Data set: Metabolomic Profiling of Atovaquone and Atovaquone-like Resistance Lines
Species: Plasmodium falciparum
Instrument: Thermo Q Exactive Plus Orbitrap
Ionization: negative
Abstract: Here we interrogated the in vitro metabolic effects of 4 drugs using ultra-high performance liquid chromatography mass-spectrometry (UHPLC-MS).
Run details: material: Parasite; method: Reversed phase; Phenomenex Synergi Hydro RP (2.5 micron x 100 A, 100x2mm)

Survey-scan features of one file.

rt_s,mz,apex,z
567,225.062,4.6e4,-
568,141.005,5.9e4,-
569,216.051,1.5e5,-
569,182.997,8.6e4,-
569,212.014,6.4e4,-
570,274.202,1.8e5,-
570,119.035,1.8e5,-
570,141.034,1.1e5,-
570,142.996,4.7e4,-
571,141.001,8.0e4,-
578,200.990,2.7e5,-
583,230.964,1.3e5,-
593,282.169,1.4e5,-
593,454.174,8.0e4,-
593,298.164,5.6e4,-
603,378.188,2.5e5,-
603,372.171,2.4e5,-
603,451.352,5.4e4,-
604,326.195,6.1e4,-
608,276.199,1.9e5,1
609,312.159,5.2e4,-
611,373.307,1.7e5,1
611,306.229,1.2e5,-
611,364.172,5.7e4,-
611,429.370,5.2e4,-
613,216.188,5.9e4,-
614,340.211,5.2e4,-
614,110.958,4.8e4,-
615,272.140,1.0e5,-
616,366.178,6.9e4,-
616,297.188,1.8e5,-
616,390.144,6.9e4,-
622,135.012,5.7e4,-
625,151.007,9.2e4,-
629,338.999,4.7e4,-
630,263.012,1.7e5,-
630,256.996,1.4e5,-
630,119.035,5.5e4,-
632,147.066,5.7e4,-
632,119.035,5.3e4,-
